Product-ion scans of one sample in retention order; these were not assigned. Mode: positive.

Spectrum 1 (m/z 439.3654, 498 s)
Mz = [107.0460,107.0851,133.0657,149.0956,157.0987,161.0972,189.1608,199.1075,203.1819,209.1336,211.1510,233.1859,298.2253,361.3241,425.3380,437.3333]
relInt = [88,81,73,100,69,77,81,88,88,85,85,73,85,81,65,88]

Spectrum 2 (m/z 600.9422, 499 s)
Mz = [115.0726,117.0904,153.0176,157.1242,175.1281,215.1631,260.0902,261.7063,264.1820,300.2509,319.7469,333.2131,359.9535,429.2903,430.2975,445.3297,558.8499,589.9388,590.4354,590.9395,592.4175,592.9107,598.1266,598.4534,598.9535,599.0259]
relInt = [11,18,8,18,10,8,8,7,7,8,7,8,9,11,7,8,7,28,25,12,13,30,7,100,85,7]

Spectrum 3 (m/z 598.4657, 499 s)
Mz = [117.0913,157.1216,158.1278,177.1184,215.1639,233.1775,264.1782,273.2083,290.7240,291.2199,301.7134,322.7252,389.3004,397.3914,425.3068,524.3926,524.8542,545.3649,579.4855,589.9360,590.4414,590.9379,592.4195,592.9174,595.9283,596.4177,596.4999,596.5889]
relInt = [16,43,19,12,19,15,19,13,27,16,13,12,20,22,16,15,17,15,15,100,78,28,43,21,28,12,33,16]

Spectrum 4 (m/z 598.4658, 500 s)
Mz = [115.0728,117.0899,155.1101,157.1212,158.1230,215.1662,233.1773,290.7245,291.2184,319.7506,320.2499,349.7707,371.2384,373.9603,389.2854,525.3642,527.3594,589.9384,590.4399,590.9402,591.4406,592.4156,592.9219,593.4149,595.9221,596.4171,596.5056]
relInt = [10,20,7,67,8,23,24,18,12,14,13,9,10,7,7,8,7,100,71,39,20,39,18,11,16,8,14]

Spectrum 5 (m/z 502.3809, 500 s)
Mz = [115.0746,115.1114,117.0904,118.0929,159.1390,173.1537,174.1537,175.1321,176.1341,203.1636,204.1513,231.1942,232.1896,233.1743,234.1790,251.1861,289.1961,291.2157,292.2185,309.2235,349.2571,350.2617,367.2671,407.3016,408.3034,425.3116,465.3414,496.8786]
relInt = [11,43,52,6,6,100,9,69,6,8,7,19,6,92,13,7,5,32,8,7,26,11,7,18,5,7,11,7]

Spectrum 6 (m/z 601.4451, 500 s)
Mz = [99.0803,117.0905,157.1215,175.1317,204.1647,206.1406,215.1612,233.1781,261.7058,262.2081,290.7219,291.2179,299.7283,331.2526,348.7727,349.2576,371.2367,425.3184,589.9382,590.4421,590.9410,592.4141,592.9182,593.4200,593.9104,598.4504,598.9537,599.4515]
relInt = [6,10,21,8,6,7,13,13,8,6,6,7,8,9,6,7,8,6,34,32,20,17,9,9,12,100,96,71]

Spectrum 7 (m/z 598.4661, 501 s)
Mz = [115.0743,117.0893,118.0915,157.1211,175.1318,206.1394,215.1642,233.1760,235.1593,262.2056,273.2053,290.7243,291.2211,319.7456,349.2732,351.2484,371.2347,377.7861,378.2785,589.9380,590.4407,590.9407,591.4442,592.4159,592.9175,595.9160,596.4177,596.5038]
relInt = [11,10,7,56,11,7,25,21,13,9,7,17,13,12,7,6,6,6,5,100,55,38,18,15,18,10,11,14]

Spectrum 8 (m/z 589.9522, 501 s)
Mz = [117.0902,157.1217,158.1225,173.1537,175.1333,206.1350,215.1645,233.1753,234.1755,235.1582,264.1782,273.2031,290.7246,291.2180,293.2014,319.7446,320.2448,331.2444,348.7681,438.3085,521.3596,586.4288,586.7635,587.4319,587.7570,587.8932,588.0849,588.4240]
relInt = [43,100,37,37,40,50,67,62,29,29,49,36,43,48,27,50,28,28,36,26,26,58,44,26,77,27,55,36]

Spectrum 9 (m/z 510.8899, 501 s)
Mz = [115.1114,116.1151,117.0909,173.1530,174.1548,175.1317,185.1333,214.1545,231.1935,232.1988,233.1740,234.1723,241.1965,243.1767,269.7206,270.2189,272.1969,289.2349,291.2122,298.7396,299.2385,327.7624,330.2381,356.7749,405.3207,499.3449,508.3726,510.8909]
relInt = [64,8,28,87,15,14,15,29,45,7,22,7,7,12,47,17,16,21,13,24,11,20,9,7,10,8,7,100]

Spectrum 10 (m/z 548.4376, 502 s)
Mz = [115.1111,116.1129,117.0913,173.1525,174.1552,175.1316,231.1948,233.1729,255.1563,269.7188,298.7415,301.2165,327.7613,405.3210,510.8938,511.3904,539.9134,540.4141,540.9126,541.4196,542.3901,542.8954,546.3784]
relInt = [13,5,11,20,4,10,10,8,5,14,6,5,5,4,6,8,100,55,19,5,22,17,4]

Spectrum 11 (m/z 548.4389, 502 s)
Mz = [115.1114,173.1518,214.1541,231.1931,233.1740,243.1757,269.7193,270.2186,272.1943,272.6980,289.2347,298.7374,299.2414,301.2165,327.7598,328.2657,330.2419,347.2781,356.7798,405.3148,464.3611,539.4958,539.9125,540.4131,540.9127,541.4162,542.3857,542.8938]
relInt = [19,24,7,13,6,8,11,5,8,8,9,7,9,7,6,5,5,6,6,5,4,5,100,64,32,8,24,19]

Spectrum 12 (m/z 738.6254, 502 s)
Mz = [115.0754,145.1225,146.1247,147.1285,173.1528,175.1336,184.0704,217.1801,218.1833,219.1804,233.1737,273.1850,289.2361,290.2432,291.2154,349.2608,361.2947,362.2956,367.2773,405.3243,409.2579,433.3504,434.3528,493.8428,505.4095,721.5823,722.5842,732.5371]
relInt = [7,100,9,6,14,6,10,36,6,5,8,7,40,11,7,5,8,6,7,6,6,10,7,6,6,13,6,5]

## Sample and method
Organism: Homo sapiens
Mass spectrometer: maXis
Preparation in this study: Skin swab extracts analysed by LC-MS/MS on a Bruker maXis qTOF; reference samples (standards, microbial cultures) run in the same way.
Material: skin swab
Project: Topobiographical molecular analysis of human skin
